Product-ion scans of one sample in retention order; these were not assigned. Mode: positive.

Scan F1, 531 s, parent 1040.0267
**abundant, above 40% of base peak** 520.187 663.334 1002.936 1003.584 1021.357
**less abundant, 10-40%** 579.093 745.045 842.242 1020.189 1022.326

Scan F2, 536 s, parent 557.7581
**abundant, above 40% of base peak** 521.300 539.294
**less abundant, 10-40%** 317.061 349.176 405.056 409.119 433.173 487.205 522.272 540.330

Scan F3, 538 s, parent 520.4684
**abundant, above 40% of base peak** 502.177
**less abundant, 10-40%** 183.951 503.144

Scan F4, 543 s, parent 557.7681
**abundant, above 40% of base peak** 357.959 427.928 445.089 521.272 539.209
**less abundant, 10-40%** 364.961 407.116 476.400 523.241 540.274

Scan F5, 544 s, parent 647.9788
**abundant, above 40% of base peak** 334.914 611.220 628.261 629.278 630.281
**less abundant, 10-40%** 350.953 352.903 535.115 610.871 631.260

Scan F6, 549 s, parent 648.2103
**abundant, above 40% of base peak** 334.934 352.860 611.183 629.057 630.213 631.121
**less abundant, 10-40%** 330.877 361.121 628.270 629.425

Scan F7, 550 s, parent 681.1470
**abundant, above 40% of base peak** 291.959 353.084 413.913 417.866 480.935 539.313 607.128 661.171 662.211 662.588

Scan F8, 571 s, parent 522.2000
**abundant, above 40% of base peak** 183.971 504.196
**less abundant, 10-40%** 432.983 434.024 505.195
**low abundance, below 10%** 184.902 368.900 417.062

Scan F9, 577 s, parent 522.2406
**abundant, above 40% of base peak** 184.000 433.048 504.188
**less abundant, 10-40%** 434.105 505.161
**low abundance, below 10%** 417.061 439.744 460.977

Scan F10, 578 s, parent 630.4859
**abundant, above 40% of base peak** 373.891 613.162
**less abundant, 10-40%** 333.933 350.839 353.960 359.834 374.921 528.024 612.200 614.245

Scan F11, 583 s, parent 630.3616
**abundant, above 40% of base peak** 517.007
**less abundant, 10-40%** 517.983 528.013 613.318
**low abundance, below 10%** 334.043 350.910 518.936 557.959 611.283 614.261

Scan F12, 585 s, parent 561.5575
**abundant, above 40% of base peak** 431.228 433.232 445.034 507.313 520.206 525.372 526.411 543.327 544.328 545.239

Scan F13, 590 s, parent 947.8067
**abundant, above 40% of base peak** 575.157 761.365 861.426 862.419
**less abundant, 10-40%** 370.928 576.202 743.377 762.346 863.489 945.653

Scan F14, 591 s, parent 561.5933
**abundant, above 40% of base peak** 225.272 259.180 265.022 279.053 405.022 446.928 497.116 515.116 519.116 545.243

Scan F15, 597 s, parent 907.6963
**abundant, above 40% of base peak** 685.280 703.319
**less abundant, 10-40%** 355.049 517.126 541.249 686.310 704.294 727.326 889.403 890.347

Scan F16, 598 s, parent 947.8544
**abundant, above 40% of base peak** 575.162 761.382
**less abundant, 10-40%** 371.014 413.144 576.174 743.385 762.344 785.479 831.387
**low abundance, below 10%** 744.279

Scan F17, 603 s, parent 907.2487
**abundant, above 40% of base peak** 701.282 703.291
**less abundant, 10-40%** 683.276 685.327 702.232 725.266 726.232 727.438 887.329 889.405

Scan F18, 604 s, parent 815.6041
**abundant, above 40% of base peak** 303.036 462.968 486.127 729.263 730.399 734.353 778.516 796.292 797.149 798.384

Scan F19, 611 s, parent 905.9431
**abundant, above 40% of base peak** 370.922 465.178 556.611 701.210 703.296 718.275 725.289 861.148 886.536 887.500

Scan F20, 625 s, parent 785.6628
**abundant, above 40% of base peak** 414.970 523.130 767.156 767.409
**less abundant, 10-40%** 336.763 336.979 524.223 707.266 725.372 726.286

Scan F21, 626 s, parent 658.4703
**abundant, above 40% of base peak** 584.246 596.116 639.217 640.085 640.298 641.235
**less abundant, 10-40%** 412.109 576.880 585.318 641.496

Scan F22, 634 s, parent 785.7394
**abundant, above 40% of base peak** 403.053 499.085 560.303 611.084 612.368 725.339 748.278 766.562 767.320 767.515

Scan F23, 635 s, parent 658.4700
**abundant, above 40% of base peak** 459.072 576.067 577.076 614.334 638.714 639.224 640.221 640.397 640.723 641.317

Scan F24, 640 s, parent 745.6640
**abundant, above 40% of base peak** 541.154 547.143 727.182
**less abundant, 10-40%** 354.798 523.188 541.841 726.391 726.797 727.402 728.275

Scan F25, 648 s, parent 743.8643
**abundant, above 40% of base peak** 355.078 421.108 523.153 603.348 665.355 725.223 726.398 726.573
**less abundant, 10-40%** 724.295 726.153

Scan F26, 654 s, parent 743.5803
**abundant, above 40% of base peak** 523.045 523.274 683.251 707.361 725.226 726.370
**less abundant, 10-40%** 505.084 522.770 601.558 724.938

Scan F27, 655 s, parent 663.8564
**abundant, above 40% of base peak** 523.314 524.276
**less abundant, 10-40%** 559.168 645.228
**low abundance, below 10%** 482.053 583.303 642.834 644.231 646.226 646.527

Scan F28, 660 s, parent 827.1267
**abundant, above 40% of base peak** 413.066 437.027 623.288 639.283 641.301 765.449 767.405
**less abundant, 10-40%** 411.053 621.305 640.328

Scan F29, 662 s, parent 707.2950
**abundant, above 40% of base peak** 428.094 689.258
**less abundant, 10-40%** 299.289 429.099 445.988 621.277 688.437 690.453 691.282 692.056

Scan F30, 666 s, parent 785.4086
**abundant, above 40% of base peak** 527.158 581.243 599.271 669.274 670.267
**less abundant, 10-40%** 394.994 413.006 600.424 766.268 767.438

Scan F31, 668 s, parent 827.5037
**abundant, above 40% of base peak** 413.088 437.073 623.260 641.294 767.441
**less abundant, 10-40%** 376.994 581.242 642.270 711.322 810.558

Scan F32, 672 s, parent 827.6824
**abundant, above 40% of base peak** 540.993 641.324 712.316 747.245 809.432
**less abundant, 10-40%** 243.906 623.303 767.481 784.405 810.484

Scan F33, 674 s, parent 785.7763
**abundant, above 40% of base peak** 261.920 505.111 529.131 707.505 725.960 731.214 766.625 768.259 768.601 769.559

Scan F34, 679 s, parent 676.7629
**abundant, above 40% of base peak** 481.029
**less abundant, 10-40%** 593.073 595.115
**low abundance, below 10%** 206.867 265.982 482.134 602.399 634.553 642.147 657.413

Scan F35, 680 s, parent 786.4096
**abundant, above 40% of base peak** 414.828 415.062 766.556 767.295
**less abundant, 10-40%** 336.970 355.032 397.116 522.948 707.268 769.396

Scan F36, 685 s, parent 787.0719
**abundant, above 40% of base peak** 414.946
**less abundant, 10-40%** 337.098 414.065 414.426 523.188 583.228 599.206 725.435 727.288 767.121

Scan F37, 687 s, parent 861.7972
**abundant, above 40% of base peak** 446.927 675.207 676.144 677.161 801.336
**less abundant, 10-40%** 320.909 428.979 657.158 673.126 843.281

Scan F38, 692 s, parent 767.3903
**abundant, above 40% of base peak** 413.077 563.267 599.287 765.487
**less abundant, 10-40%** 395.052 564.266 600.305
**low abundance, below 10%** 377.088 414.099 601.259

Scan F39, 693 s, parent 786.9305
**abundant, above 40% of base peak** 355.004 414.807 415.015 523.140 668.455 750.582 767.152 767.475 768.612 770.295

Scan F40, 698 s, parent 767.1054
**abundant, above 40% of base peak** 395.061 563.207 597.297 599.280 651.298
**less abundant, 10-40%** 413.062 564.234 600.292 652.294 765.474

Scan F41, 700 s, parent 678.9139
**abundant, above 40% of base peak** 677.386
**less abundant, 10-40%** 598.170 599.111
**low abundance, below 10%** 423.024 461.982 591.294 597.159 619.213 660.291 662.399

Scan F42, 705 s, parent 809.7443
**abundant, above 40% of base peak** 413.074 605.294 641.323
**less abundant, 10-40%** 419.051 437.086 581.293 606.307 642.258 749.451 750.416

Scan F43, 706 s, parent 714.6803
**abundant, above 40% of base peak** 696.345
**less abundant, 10-40%** 640.346 641.321 695.409 697.295
**low abundance, below 10%** 309.994 641.005 667.291 695.783 697.647

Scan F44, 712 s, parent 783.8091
**abundant, above 40% of base peak** 437.048 597.269 623.325 723.413
**less abundant, 10-40%** 369.051 377.049 438.018 598.242 624.257 724.407

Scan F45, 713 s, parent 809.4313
**abundant, above 40% of base peak** 605.284 639.324 641.325 693.299 694.277
**less abundant, 10-40%** 437.020 525.078 606.241 640.289 747.339

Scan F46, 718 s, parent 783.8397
**abundant, above 40% of base peak** 437.045 597.277 623.338 723.343
**less abundant, 10-40%** 369.020 377.064 527.198 598.202 611.395 724.467

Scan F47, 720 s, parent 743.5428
**abundant, above 40% of base peak** 601.457 724.465 725.365 726.477
**less abundant, 10-40%** 410.161 463.082 562.314 602.327 603.543 683.274

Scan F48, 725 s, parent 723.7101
**abundant, above 40% of base peak** 441.960 461.087 555.152 563.326 564.334 583.212 640.944 642.335 704.402 706.451

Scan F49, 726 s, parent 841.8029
**abundant, above 40% of base peak** 437.031 637.303 641.313 654.211 758.300 759.207 781.382 822.603
**less abundant, 10-40%** 585.277 638.266

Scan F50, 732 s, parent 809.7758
**abundant, above 40% of base peak** 605.296 641.305 642.294
**less abundant, 10-40%** 413.099 437.068 581.296 606.291 639.302 693.274 749.434

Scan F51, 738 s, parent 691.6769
**abundant, above 40% of base peak** 549.323 550.375
**less abundant, 10-40%** 551.456 608.128 672.473
**low abundance, below 10%** 413.027 434.979 463.021 549.546 551.085

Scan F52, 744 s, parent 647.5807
**abundant, above 40% of base peak** 335.011 393.068 393.957 405.071 523.063 565.090 602.149 629.261 629.607 630.285

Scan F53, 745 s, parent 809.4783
**abundant, above 40% of base peak** 807.522
**less abundant, 10-40%** 515.177 527.210 529.208 637.421 638.356 639.417 641.269 749.392 750.413

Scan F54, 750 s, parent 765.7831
**abundant, above 40% of base peak** 597.306 605.267
**less abundant, 10-40%** 369.062 419.047 437.068 537.217 598.296 606.215 705.418 706.450

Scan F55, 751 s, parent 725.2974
**abundant, above 40% of base peak** 338.931 397.005
**less abundant, 10-40%** 336.966 340.051 340.868 397.907 398.989 705.477 706.381 707.447

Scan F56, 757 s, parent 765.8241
**abundant, above 40% of base peak** 597.246 605.289
**less abundant, 10-40%** 368.986 419.042 437.085 537.220 598.259 606.284 705.412
**low abundance, below 10%** 599.176

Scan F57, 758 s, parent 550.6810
**abundant, above 40% of base peak** 294.122
**less abundant, 10-40%** 295.076 300.106
**low abundance, below 10%** 282.121 301.136 514.443 532.001 532.325 533.551

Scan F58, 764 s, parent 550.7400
**abundant, above 40% of base peak** 294.105
**less abundant, 10-40%** 283.147 295.069 296.204 412.897 477.090 478.068 480.179
**low abundance, below 10%** 300.192 532.349

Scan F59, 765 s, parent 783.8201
**abundant, above 40% of base peak** 527.184 611.392
**less abundant, 10-40%** 317.041 489.177 500.210 501.128 528.151 529.110 612.366 613.384

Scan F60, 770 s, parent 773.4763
**abundant, above 40% of base peak** 681.401 753.423 755.426
**less abundant, 10-40%** 433.037 515.301 682.426 699.422 700.442 754.498 756.496

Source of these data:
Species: Fungi
Acquired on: amaZon X
Preparation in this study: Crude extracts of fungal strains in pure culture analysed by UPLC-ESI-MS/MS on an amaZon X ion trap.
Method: UPLC-ESI-MS/MS, amaZon X
Material: crude extract of pure fungal culture
Setting: root endosphere isolate
Study: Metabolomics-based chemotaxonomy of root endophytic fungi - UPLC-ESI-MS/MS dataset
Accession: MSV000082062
